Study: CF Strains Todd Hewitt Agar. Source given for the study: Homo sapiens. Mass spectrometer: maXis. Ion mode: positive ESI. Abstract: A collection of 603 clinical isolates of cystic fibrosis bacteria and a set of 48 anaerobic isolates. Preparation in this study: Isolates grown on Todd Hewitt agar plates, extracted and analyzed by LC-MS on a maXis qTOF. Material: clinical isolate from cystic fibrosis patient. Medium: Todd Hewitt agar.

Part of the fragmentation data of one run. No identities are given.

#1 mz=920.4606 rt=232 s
x: [229.1487, 260.1270, 261.1212, 279.1299, 344.1813, 345.1797, 376.1927, 471.2217, 491.2363, 493.2464, 523.2562, 588.3020, 589.3028, 836.4205, 837.4265, 866.4296, 867.4341, 920.4539]
intensity: [22, 21, 34, 56, 89, 19, 26, 19, 20, 39, 41, 100, 52, 54, 18, 41, 20, 23]

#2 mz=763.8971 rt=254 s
x: [87.0976, 212.0899, 229.1548, 230.1108, 238.1364, 244.1300, 244.1655, 245.1296, 314.1462, 326.2099, 410.2379, 508.2628, 545.7685, 609.3470, 612.2440, 656.3275, 704.3411, 761.4598]
intensity: [12, 14, 18, 22, 14, 100, 13, 13, 13, 16, 23, 14, 12, 16, 14, 22, 12, 17]

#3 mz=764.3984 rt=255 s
x: [218.1144, 230.1158, 244.1308, 245.1318, 287.1366, 362.1850, 445.2862, 449.2760, 499.9241, 534.2573, 588.6324, 596.4135, 644.8191, 648.8993, 656.3259, 709.2344, 759.3910, 762.3973]
intensity: [13, 19, 100, 24, 14, 14, 13, 17, 13, 13, 16, 13, 17, 13, 50, 13, 17, 24]

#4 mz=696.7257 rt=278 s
x: [80.9467, 101.0839, 186.0777, 200.1409, 229.1585, 233.1443, 245.1145, 246.1186, 314.1778, 377.0707, 420.7127, 453.2498, 464.3462, 470.6862, 555.3265, 583.3229, 584.2960, 590.8337]
intensity: [19, 18, 21, 28, 18, 19, 100, 27, 22, 19, 20, 18, 17, 23, 21, 35, 18, 19]

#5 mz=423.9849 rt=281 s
x: [120.0578, 131.0093, 157.9979, 159.9505, 172.0768, 201.1222, 220.9864, 253.9575, 276.9293, 277.9378, 289.0082, 299.9974, 307.0121, 321.0006, 322.0011, 333.9832, 377.9670, 392.1384]
intensity: [17, 17, 15, 15, 17, 15, 17, 23, 15, 15, 100, 26, 21, 46, 17, 21, 33, 15]

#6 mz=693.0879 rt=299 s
x: [120.0792, 182.0909, 245.1166, 263.7137, 341.1937, 342.2079, 348.0838, 369.0319, 369.2110, 370.0263, 371.0340, 372.0491, 384.0153, 414.1564, 418.6999, 426.2017, 449.9705, 519.7304]
intensity: [8, 8, 8, 9, 8, 8, 11, 100, 11, 12, 26, 8, 9, 9, 8, 11, 9, 9]

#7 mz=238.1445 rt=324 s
x: [79.0584, 91.0526, 93.0679, 94.0378, 123.0914, 128.0657, 132.0466, 136.1210, 145.0485, 149.0186, 149.1011, 159.0699, 179.9783, 184.0753, 185.0809, 196.2438, 198.0876, 199.0975]
intensity: [13, 11, 16, 12, 11, 13, 13, 12, 11, 18, 11, 22, 12, 100, 33, 12, 11, 12]

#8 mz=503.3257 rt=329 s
x: [159.0635, 242.1507, 244.1695, 245.1719, 260.1638, 261.1678]
intensity: [5, 7, 88, 19, 100, 20]

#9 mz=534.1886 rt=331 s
x: [102.0916, 116.9995, 121.1010, 139.0729, 171.0817, 187.1501, 211.0859, 212.0702, 212.0905, 212.1398, 239.1187, 240.1245, 260.1877, 281.1147, 282.1422, 291.3047, 337.1084, 534.1864]
intensity: [14, 13, 11, 15, 13, 13, 100, 15, 31, 15, 30, 15, 12, 14, 12, 12, 12, 23]

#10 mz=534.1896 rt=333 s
x: [144.0852, 151.1007, 155.0928, 183.0879, 188.9852, 211.0868, 212.0876, 238.0110, 239.1169, 240.1196, 241.0662, 241.1310, 261.1156, 300.1144, 325.9858, 330.1807, 420.2971, 534.1906]
intensity: [8, 8, 8, 15, 7, 100, 13, 7, 14, 8, 7, 9, 7, 9, 7, 8, 7, 9]

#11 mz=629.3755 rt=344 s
x: [151.0078, 211.1394, 223.0865, 240.1441, 241.1247, 287.2207, 290.1661, 292.9903, 314.2734, 337.2036, 342.3300, 354.2253, 354.2647, 355.2290, 356.2305, 410.9916, 504.2939, 553.2531]
intensity: [9, 12, 10, 13, 9, 10, 11, 12, 11, 9, 11, 100, 12, 19, 19, 10, 9, 10]

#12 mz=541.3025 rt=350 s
x: [131.0112, 134.9980, 203.1000, 280.1320, 280.1658, 282.1452, 282.7500, 283.1471, 284.1511, 296.1525, 298.1782, 324.9162, 453.2022, 511.3439]
intensity: [5, 4, 4, 5, 19, 100, 5, 22, 9, 4, 5, 4, 4, 4]

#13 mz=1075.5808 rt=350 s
x: [258.1860, 260.1632, 261.1680, 282.1503, 361.0424, 557.2659, 558.2721, 573.2899, 575.2767, 576.2812, 577.2776, 579.2795, 597.3251, 687.4647, 814.4457, 816.4213, 817.4320, 854.3646]
intensity: [9, 35, 9, 9, 8, 81, 17, 9, 100, 36, 11, 8, 8, 8, 17, 37, 14, 9]

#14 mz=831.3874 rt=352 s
x: [134.0229, 134.0689, 154.9193, 183.1065, 282.1456, 294.9431, 299.0645, 331.0622, 333.1127, 415.1851, 518.1098, 570.2449, 570.8170, 571.2172, 572.2299, 573.2346, 752.4554, 755.2719]
intensity: [14, 12, 15, 13, 14, 14, 13, 14, 17, 21, 13, 13, 13, 12, 100, 47, 13, 13]

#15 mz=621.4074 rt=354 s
x: [158.8334, 166.0464, 171.1468, 243.0298, 245.9330, 285.1656, 322.1970, 323.2022, 325.1984, 326.2905, 363.2295, 363.3025, 385.1541, 415.0798, 419.2335, 427.0110, 579.0441, 581.1221]
intensity: [9, 10, 9, 11, 11, 10, 100, 40, 9, 13, 9, 12, 10, 9, 9, 9, 9, 10]

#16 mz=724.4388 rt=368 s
x: [294.2792, 311.3026, 312.3107, 437.1930, 437.2556, 438.1958, 439.1952]
intensity: [14, 28, 7, 100, 5, 25, 4]

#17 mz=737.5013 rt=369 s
x: [234.1741, 273.1098, 306.2778, 310.3068, 323.3068, 324.3118, 325.3238, 326.3156, 437.1912, 437.2630, 437.3051, 438.1947, 439.1950, 453.1942, 537.6299, 549.0894, 583.0740, 737.4984]
intensity: [8, 6, 14, 5, 60, 15, 9, 5, 100, 5, 6, 40, 5, 7, 5, 5, 5, 28]

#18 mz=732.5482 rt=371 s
x: [117.0872, 149.0085, 161.0179, 217.1139, 233.1709, 273.1161, 296.9845, 299.2828, 306.2877, 309.2254, 315.2991, 320.1779, 323.3015, 384.7286, 437.1931, 438.1960, 581.8933, 639.0054]
intensity: [5, 5, 5, 6, 8, 6, 6, 5, 5, 5, 17, 6, 8, 5, 100, 17, 5, 5]

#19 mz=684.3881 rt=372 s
x: [270.1837, 271.1871, 272.1999, 437.1885]
intensity: [100, 17, 27, 5]

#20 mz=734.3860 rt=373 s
x: [117.0943, 129.1024, 169.0234, 233.1740, 304.1949, 320.1839, 323.3035, 325.3287, 437.1923, 438.1934, 439.2002]
intensity: [6, 4, 4, 8, 4, 8, 13, 4, 100, 36, 13]

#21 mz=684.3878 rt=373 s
x: [270.0662, 270.1849, 271.1873, 272.1994, 273.2043]
intensity: [4, 100, 18, 49, 11]

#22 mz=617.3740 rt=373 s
x: [121.0332, 238.0320, 241.0534, 243.1475, 272.1883, 277.1325, 294.1801, 319.7237, 320.1812, 321.1879, 321.2762, 345.2912, 346.2891, 347.3052, 429.1085, 452.9825, 458.2187, 539.7845]
intensity: [7, 6, 7, 6, 11, 6, 8, 6, 100, 23, 10, 10, 7, 14, 6, 6, 8, 6]

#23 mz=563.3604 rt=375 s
x: [190.9191, 226.9418, 270.1837, 270.2164, 273.2065, 284.2012, 288.1974, 290.9940, 292.1663, 293.1695, 294.1826, 294.2207, 295.1859, 311.2598, 320.1878, 338.2954, 347.9949, 357.0760]
intensity: [5, 5, 7, 6, 9, 8, 11, 5, 65, 12, 100, 8, 16, 7, 6, 5, 6, 5]

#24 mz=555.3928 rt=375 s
x: [270.1843, 272.1997, 272.2344, 273.2037, 284.1997, 285.2032, 285.2525, 288.1989, 289.2008]
intensity: [33, 53, 5, 8, 100, 34, 4, 7, 4]

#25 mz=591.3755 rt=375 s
x: [149.0158, 186.8782, 192.1655, 251.9833, 270.1829, 272.1964, 294.1836, 308.2943, 312.1958, 320.1825, 321.1827, 321.2372, 321.2847, 323.2130, 325.3266, 336.0359, 348.3065, 589.3769]
intensity: [19, 16, 16, 14, 82, 31, 20, 14, 13, 100, 16, 16, 37, 13, 31, 17, 22, 15]

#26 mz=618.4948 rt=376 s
x: [129.0504, 228.9769, 276.9537, 292.1671, 294.1790, 295.1886, 304.0423, 312.1926, 320.1784, 320.2227, 321.1888, 325.3210, 345.2905, 347.3017, 348.0098, 348.3072, 433.0253, 508.4937]
intensity: [10, 5, 6, 11, 42, 11, 7, 6, 13, 6, 6, 8, 6, 100, 6, 21, 6, 5]

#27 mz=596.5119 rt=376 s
x: [270.1846, 271.1870, 272.1996, 273.2021, 308.2924, 309.3000, 323.3067, 325.1530, 325.3209, 326.3240]
intensity: [42, 7, 100, 22, 26, 4, 5, 5, 40, 16]

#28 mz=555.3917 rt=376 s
x: [152.8404, 215.0130, 244.9020, 255.0632, 270.1832, 271.1885, 272.1979, 273.2005, 283.2251, 284.1992, 285.2029, 286.1786, 288.1936, 288.2690, 294.1778, 296.0877, 311.1267, 321.1791]
intensity: [7, 8, 7, 6, 62, 6, 99, 11, 9, 100, 24, 6, 60, 7, 7, 6, 8, 7]

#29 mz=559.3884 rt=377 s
x: [241.0286, 264.1433, 270.1831, 271.1895, 272.2000, 273.2037, 285.1989, 288.1944, 289.1969, 290.2065, 299.3016, 311.2593, 355.0092, 464.0156, 543.3976]
intensity: [4, 5, 42, 6, 76, 21, 7, 100, 14, 7, 6, 6, 5, 4, 4]

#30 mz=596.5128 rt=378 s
x: [100.8800, 151.0759, 159.0212, 185.9391, 193.1339, 233.1985, 256.7741, 266.2509, 270.1848, 271.1870, 272.2020, 273.2012, 304.1012, 308.2916, 325.2497, 325.3203, 325.3896, 326.3210]
intensity: [5, 4, 4, 5, 6, 5, 4, 4, 45, 14, 100, 21, 4, 21, 5, 36, 5, 14]

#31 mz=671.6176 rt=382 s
x: [133.0398, 292.2149, 299.2125, 311.0637, 322.3098, 345.2836, 345.3104, 347.3029, 347.4134, 348.3069, 353.1916, 369.2596, 384.9320, 454.7617, 458.9683, 484.0941, 488.9368, 669.3232]
intensity: [7, 8, 7, 8, 8, 10, 7, 100, 7, 27, 8, 8, 10, 6, 8, 6, 7, 7]

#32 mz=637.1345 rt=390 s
x: [139.1147, 175.0636, 260.1634, 261.1665, 276.9306, 294.9388, 325.3282, 333.9911, 334.9888, 459.1046, 460.0959, 492.1098, 536.0861, 537.0856, 537.1371, 538.0851, 559.1510, 637.1371]
intensity: [11, 23, 69, 15, 33, 22, 10, 19, 10, 9, 8, 12, 100, 37, 8, 13, 8, 18]

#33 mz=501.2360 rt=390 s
x: [113.0739, 128.1012, 130.9996, 136.0624, 263.2003, 282.1415, 300.0202, 317.1416, 324.1566, 333.2025, 335.1496, 336.1548, 344.1593, 353.1619, 353.2354, 354.1628, 396.1743, 409.1906]
intensity: [8, 9, 11, 8, 9, 8, 8, 43, 8, 9, 100, 17, 8, 56, 8, 11, 8, 30]

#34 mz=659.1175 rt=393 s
x: [168.0085, 196.0412, 197.0460, 210.0576, 215.0553, 281.1389, 282.1407, 282.1953, 289.0091, 294.9536, 315.1125, 329.0833, 333.9926, 360.3108, 445.0827, 504.2313, 513.0941, 659.1187]
intensity: [8, 9, 26, 6, 6, 100, 17, 6, 8, 6, 11, 6, 12, 7, 9, 6, 6, 18]

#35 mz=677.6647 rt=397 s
x: [86.1023, 120.0795, 201.0008, 233.2201, 248.7250, 322.3103, 323.2992, 337.3209, 338.2360, 339.3363, 340.3394, 340.3887, 361.3196, 556.0668]
intensity: [4, 5, 4, 5, 5, 23, 4, 6, 5, 100, 39, 5, 10, 5]

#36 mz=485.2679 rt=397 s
x: [120.9633, 164.0086, 290.1870, 296.2900, 325.2716, 341.3376, 368.2329, 381.6706, 383.2840, 395.1566, 397.2011, 409.3247, 427.2202, 443.1700, 445.2326, 446.2327, 461.1986, 483.0101]
intensity: [15, 12, 14, 13, 33, 12, 14, 13, 14, 13, 13, 14, 32, 13, 100, 21, 22, 14]

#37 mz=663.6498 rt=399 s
x: [171.0611, 179.0751, 257.1982, 308.2912, 322.3106, 325.3217, 325.3649, 331.1828, 335.9963, 339.3353, 340.1412, 340.3359, 341.3448, 361.3184, 363.1880, 528.2225, 562.6678, 660.3806]
intensity: [13, 13, 15, 23, 18, 100, 14, 15, 13, 98, 13, 18, 12, 27, 20, 13, 14, 13]

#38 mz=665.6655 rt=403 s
x: [136.1207, 220.9211, 223.0477, 289.1846, 310.3128, 311.3125, 322.3113, 323.1524, 323.3161, 325.3183, 327.3367, 328.3412, 329.3419, 332.8587, 339.3362, 340.3399, 361.6664, 573.2098]
intensity: [5, 5, 6, 5, 26, 6, 35, 5, 11, 19, 98, 43, 6, 6, 100, 37, 5, 6]

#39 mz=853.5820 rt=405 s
x: [128.0449, 145.0958, 274.9652, 316.1889, 328.3362, 349.3270, 350.6696, 499.3113, 533.0521, 535.0322, 554.5192, 581.0920, 620.9872, 624.0475, 708.2119, 762.9381, 828.7067, 853.5836]
intensity: [9, 10, 9, 10, 9, 10, 11, 12, 10, 9, 13, 10, 9, 9, 14, 10, 11, 100]

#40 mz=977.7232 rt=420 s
x: [152.1949, 171.1348, 189.1545, 244.0910, 265.1689, 283.1351, 310.3087, 325.3288, 326.2584, 327.0093, 327.3369, 328.3380, 329.2208, 329.3414, 340.7355, 487.2286, 673.3661, 848.5125]
intensity: [8, 8, 11, 9, 8, 8, 15, 10, 8, 9, 100, 27, 10, 12, 8, 17, 9, 10]

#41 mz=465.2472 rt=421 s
x: [83.0456, 111.0453, 114.0658, 130.9996, 135.1149, 143.0371, 153.1249, 166.0413, 170.9987, 184.1329, 187.0279, 191.0512, 230.1096, 235.1518, 336.0910, 385.2919, 386.2969, 406.2536]
intensity: [13, 15, 12, 12, 13, 11, 25, 11, 11, 12, 11, 10, 10, 11, 12, 100, 23, 12]

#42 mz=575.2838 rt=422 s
x: [237.2328, 248.7849, 260.1850, 291.1425, 298.2097, 310.7139, 314.9861, 338.0150, 349.3174, 375.3360, 377.3453, 403.2147, 406.3584, 448.2531, 455.3452, 456.4258, 484.2261, 575.2826]
intensity: [7, 7, 9, 7, 6, 8, 7, 7, 7, 7, 7, 7, 7, 8, 22, 8, 8, 100]

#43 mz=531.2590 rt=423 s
x: [124.9955, 136.0654, 142.9375, 159.0016, 177.1122, 199.0639, 202.9760, 219.0198, 233.1901, 330.1027, 336.1499, 365.1554, 373.2131, 376.0103, 386.2051, 411.3086, 412.3231, 531.2567]
intensity: [14, 18, 15, 12, 13, 13, 13, 17, 13, 12, 15, 17, 13, 13, 13, 18, 15, 100]

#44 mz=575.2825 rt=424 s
x: [97.0750, 142.9396, 176.0368, 191.1172, 242.1537, 243.1136, 254.0453, 269.1623, 284.1864, 288.1884, 301.2361, 313.3084, 316.2263, 375.3361, 455.3332, 456.3478, 495.3243, 575.2845]
intensity: [9, 9, 8, 8, 8, 8, 9, 9, 9, 9, 10, 9, 10, 8, 11, 17, 11, 100]

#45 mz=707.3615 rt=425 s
x: [133.0856, 210.1207, 271.0505, 347.1279, 353.3508, 354.3572, 363.3279, 364.7351, 522.0494, 543.1523, 543.2357, 564.5048, 595.9467, 606.4229, 621.1818, 687.3768, 688.1589, 707.3643]
intensity: [13, 11, 11, 11, 22, 14, 16, 9, 9, 11, 10, 9, 12, 14, 11, 11, 11, 100]

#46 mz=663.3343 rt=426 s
x: [95.1262, 129.0505, 153.1282, 167.1445, 276.9308, 282.1357, 304.9618, 311.3128, 312.1833, 317.1307, 323.1561, 455.2173, 543.3902, 562.0988, 562.4009, 564.1223, 661.4471, 663.3361]
intensity: [4, 4, 4, 4, 4, 4, 4, 4, 4, 4, 4, 4, 6, 7, 4, 8, 5, 100]

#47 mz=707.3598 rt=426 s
x: [130.9431, 179.1283, 186.9137, 187.0958, 213.0733, 285.1086, 336.3789, 339.1702, 353.3508, 363.3318, 375.3315, 384.1171, 417.7817, 563.4978, 577.5575, 587.9905, 606.4285, 707.3616]
intensity: [12, 10, 11, 9, 9, 11, 10, 11, 34, 12, 11, 10, 10, 9, 10, 9, 16, 100]

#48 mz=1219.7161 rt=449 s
x: [113.0617, 171.0644, 190.0780, 257.0932, 275.1137, 335.1421, 361.2850, 527.3171, 528.3253, 577.5163, 669.5396, 711.1483, 713.4139, 715.3870, 716.3914, 716.4637, 716.5131, 717.3908]
intensity: [5, 4, 4, 4, 6, 5, 4, 8, 6, 6, 5, 6, 6, 100, 33, 7, 12, 6]

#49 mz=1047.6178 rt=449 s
x: [129.0541, 245.0268, 391.1468, 421.9287, 527.3175, 528.3290, 539.3221, 540.3245, 543.2889, 544.2865, 544.3401, 545.2825, 546.2982, 549.2981, 561.2922, 562.2986, 901.5797, 1047.6161]
intensity: [13, 13, 13, 13, 22, 19, 48, 18, 100, 36, 16, 16, 14, 22, 73, 29, 20, 60]

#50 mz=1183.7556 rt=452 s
x: [153.1280, 171.1372, 189.1487, 199.1685, 217.1790, 239.0891, 257.1009, 293.1230, 294.1299, 341.2718, 359.2773, 360.2826, 369.2975, 387.3088, 388.3135, 389.3227, 439.1789, 469.3107]
intensity: [9, 45, 42, 28, 16, 10, 10, 62, 9, 12, 100, 33, 15, 100, 15, 9, 17, 10]

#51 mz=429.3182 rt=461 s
x: [130.0575, 145.0221, 180.1222, 185.0081, 192.9603, 209.0924, 220.9597, 248.9916, 270.1025, 295.0424, 311.2815, 324.3337, 348.2864, 351.2219, 355.2946, 371.9771, 411.3987, 429.3172]
intensity: [10, 12, 11, 9, 9, 11, 14, 10, 11, 9, 11, 11, 11, 12, 10, 11, 12, 100]

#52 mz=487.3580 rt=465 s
x: [85.0301, 100.0212, 177.0483, 212.0963, 217.1316, 219.0075, 227.0946, 251.0816, 273.1228, 291.1281, 312.1795, 334.0020, 337.1557, 365.3541, 373.1583, 426.9738, 427.1964, 487.3608]
intensity: [13, 10, 11, 10, 14, 11, 17, 10, 11, 10, 10, 11, 11, 12, 11, 10, 10, 100]

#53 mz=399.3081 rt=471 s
x: [83.0857, 86.0970, 95.0864, 110.9768, 115.1173, 136.0191, 139.1179, 153.1188, 161.1321, 163.1521, 175.0627, 180.1440, 213.1871, 265.9989, 340.3145, 343.2288, 397.2470, 399.3094]
intensity: [11, 10, 19, 10, 12, 12, 11, 10, 10, 12, 10, 11, 10, 13, 13, 10, 10, 100]

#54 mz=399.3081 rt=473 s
x: [82.0739, 93.0706, 101.0600, 123.1156, 149.0623, 163.1544, 181.1696, 185.1546, 224.9194, 229.9530, 247.2069, 262.9176, 299.1887, 343.2172, 359.2702, 396.3262, 397.3282, 399.3073]
intensity: [14, 11, 9, 11, 12, 14, 13, 10, 13, 8, 13, 11, 11, 12, 11, 9, 9, 100]

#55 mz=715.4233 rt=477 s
x: [85.0321, 111.1127, 139.0777, 161.1304, 198.0524, 237.1437, 282.2961, 282.3329, 293.7428, 315.1059, 423.3067, 481.5825, 517.2574, 531.2791, 532.2689, 577.5161, 633.4493, 715.4191]
intensity: [16, 15, 15, 16, 16, 15, 16, 17, 17, 16, 23, 15, 26, 31, 21, 66, 18, 100]

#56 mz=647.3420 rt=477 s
x: [117.0533, 118.0846, 155.1125, 171.0649, 189.0097, 189.1409, 239.0855, 297.2009, 314.1324, 349.2501, 381.2901, 421.1762, 425.3000, 533.3522, 540.8064, 587.3697, 607.3084, 647.3388]
intensity: [11, 12, 9, 9, 10, 10, 10, 11, 11, 13, 10, 11, 12, 9, 10, 13, 10, 100]

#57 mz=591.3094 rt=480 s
x: [104.9912, 118.0943, 149.0159, 181.0436, 196.9710, 212.1658, 216.1076, 233.1102, 237.1250, 257.2140, 265.1233, 310.3144, 338.0872, 361.1619, 362.1504, 379.1660, 421.1819, 422.1819]
intensity: [12, 13, 12, 13, 11, 15, 13, 27, 14, 13, 12, 11, 13, 15, 11, 13, 100, 37]

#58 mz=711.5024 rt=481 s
x: [71.8895, 111.0435, 136.0744, 174.0353, 248.8347, 338.9616, 347.3059, 367.2438, 368.2479, 376.2757, 393.3040, 416.9735, 421.1758, 423.3005, 593.3099, 594.0898, 651.1542, 711.4924]
intensity: [8, 14, 7, 7, 7, 7, 7, 100, 16, 7, 7, 8, 10, 15, 7, 7, 9, 9]

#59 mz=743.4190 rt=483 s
x: [129.0522, 316.1343, 357.1192, 357.1758, 358.1180, 359.1280, 375.1292, 409.2898, 410.2908, 420.9668, 545.2559, 555.3443, 556.3628, 573.2968, 599.4906, 603.5403, 740.5206, 743.4208]
intensity: [10, 8, 34, 8, 10, 11, 14, 21, 16, 8, 11, 22, 9, 9, 7, 9, 9, 100]

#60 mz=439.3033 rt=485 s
x: [126.0893, 149.0236, 151.0764, 159.0920, 173.1425, 211.0820, 211.1273, 239.8581, 251.1609, 252.1640, 295.1624, 295.9861, 299.2578, 315.1626, 335.9788, 375.0204, 437.1882, 439.3023]
intensity: [14, 12, 12, 14, 19, 16, 34, 13, 43, 11, 12, 15, 11, 11, 13, 11, 11, 100]

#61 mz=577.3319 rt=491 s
x: [149.0234, 215.1052, 216.1020, 233.1105, 239.0179, 243.1300, 261.1423, 314.8093, 347.1876, 379.1696, 380.1749, 381.1726, 401.6789, 407.2010, 408.2056, 574.3234, 575.3459, 577.3301]
intensity: [5, 6, 5, 9, 6, 11, 10, 6, 6, 100, 7, 11, 5, 33, 9, 5, 6, 14]

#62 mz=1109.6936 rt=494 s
x: [171.1444, 199.1676, 236.0950, 385.3029, 386.2986, 400.3017, 460.8190, 476.8437, 509.2975, 519.2560, 550.3768, 555.3525, 577.3336, 578.3337, 579.3411, 580.3496, 654.9041, 968.5525]
intensity: [7, 7, 7, 10, 7, 7, 7, 7, 6, 7, 8, 15, 100, 29, 9, 6, 6, 7]

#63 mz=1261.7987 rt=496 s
x: [293.1214, 387.3104, 415.3427, 555.3508, 556.3466, 557.3483, 729.4384, 730.4421, 731.4444]
intensity: [4, 6, 8, 36, 15, 6, 100, 38, 17]

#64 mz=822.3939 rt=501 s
x: [86.1005, 255.1174, 258.0981, 308.1711, 329.1408, 332.1701, 349.3163, 365.2626, 435.9221, 511.2459, 519.2626, 523.4802, 537.2247, 762.4925, 820.3787, 820.3994, 820.4139, 822.3968]
intensity: [12, 13, 10, 10, 11, 11, 12, 20, 11, 10, 18, 11, 10, 12, 40, 13, 34, 100]

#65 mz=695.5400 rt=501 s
x: [81.0701, 113.1356, 239.2495, 295.8418, 352.2768, 353.2650, 354.2668, 365.2659, 366.2706, 367.2825, 367.3292, 369.1946, 437.1961, 497.2840, 520.2299, 551.5032, 552.5096, 553.5167]
intensity: [6, 8, 6, 6, 9, 39, 15, 100, 21, 8, 6, 6, 8, 5, 6, 34, 8, 11]

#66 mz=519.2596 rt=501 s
x: [128.9918, 176.0605, 177.0941, 212.0909, 261.1633, 276.3126, 281.8920, 299.1403, 309.3063, 315.1831, 322.8132, 364.1719, 367.8666, 387.1035, 407.2037, 429.3106, 475.9754, 519.2607]
intensity: [8, 7, 11, 7, 9, 7, 10, 7, 7, 7, 7, 11, 7, 8, 7, 8, 11, 100]

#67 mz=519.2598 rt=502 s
x: [86.1005, 137.1317, 138.9934, 157.1220, 177.0909, 221.0809, 252.0500, 260.1687, 267.1604, 307.1090, 363.1748, 364.1765, 444.2338, 459.3733, 479.7782, 516.3318, 517.3250, 519.2595]
intensity: [5, 6, 6, 5, 5, 6, 5, 8, 7, 8, 9, 5, 5, 5, 6, 6, 5, 100]

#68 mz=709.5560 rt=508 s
x: [122.1050, 153.1256, 170.8321, 181.1565, 184.9456, 221.1840, 223.0683, 257.2203, 285.0916, 294.9429, 303.9799, 353.2636, 354.2657, 378.3243, 379.2810, 380.2882, 381.2782, 395.9883]
intensity: [14, 14, 14, 20, 15, 14, 15, 15, 15, 15, 17, 89, 38, 18, 100, 26, 17, 14]

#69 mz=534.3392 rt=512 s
x: [129.0753, 135.1160, 161.1240, 204.0561, 222.1063, 248.1358, 282.2792, 330.1514, 363.1728, 366.1516, 376.3488, 414.2142, 419.1862, 422.2142, 423.2099, 423.7760, 519.8851, 534.3375]
intensity: [13, 13, 11, 10, 27, 11, 12, 13, 12, 21, 11, 16, 15, 43, 18, 13, 11, 100]

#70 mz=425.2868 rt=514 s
x: [80.9020, 95.0855, 97.0985, 98.9842, 109.1039, 129.1029, 170.1056, 203.1372, 228.1056, 237.1835, 266.0793, 274.9957, 307.0184, 320.9948, 327.2826, 405.1005, 405.8370, 425.2875]
intensity: [5, 4, 4, 4, 5, 4, 4, 4, 4, 4, 4, 4, 4, 4, 5, 4, 5, 100]

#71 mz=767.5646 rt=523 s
x: [103.1207, 134.9983, 159.1368, 206.9116, 212.0097, 270.9722, 280.0294, 331.1710, 394.3259, 395.2758, 396.2804, 453.2708, 503.0534, 531.8565, 593.5630, 598.3664, 606.9556, 740.9992]
intensity: [10, 10, 9, 10, 9, 10, 9, 10, 10, 100, 46, 10, 12, 10, 18, 17, 9, 10]

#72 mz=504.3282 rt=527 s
x: [107.0442, 190.1212, 208.1309, 218.1103, 234.1108, 236.1244, 249.1058, 254.1357, 305.1683, 332.1805, 333.1795, 388.2407, 392.2039, 393.2053, 444.3114, 445.3080, 502.3092, 504.3282]
intensity: [10, 28, 9, 12, 12, 39, 12, 19, 11, 31, 10, 14, 15, 14, 26, 23, 14, 100]

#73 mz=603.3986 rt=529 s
x: [99.0473, 104.9942, 116.9928, 118.0877, 149.0133, 234.1099, 255.1613, 279.2043, 313.2079, 361.2160, 390.1815, 402.1122, 407.2005, 408.2044, 521.3918, 543.3719, 545.3839, 603.3977]
intensity: [16, 17, 20, 19, 19, 21, 18, 21, 45, 22, 30, 16, 100, 26, 30, 28, 17, 63]

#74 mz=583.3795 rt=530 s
x: [169.0432, 221.1514, 239.1628, 240.1628, 280.1503, 283.2622, 313.2092, 325.2076, 357.1823, 385.2168, 386.2279, 421.2552, 437.3232, 438.3268, 497.3594, 563.5067, 581.3133, 583.3817]
intensity: [7, 5, 20, 8, 7, 9, 23, 5, 7, 43, 8, 9, 38, 18, 5, 5, 6, 100]
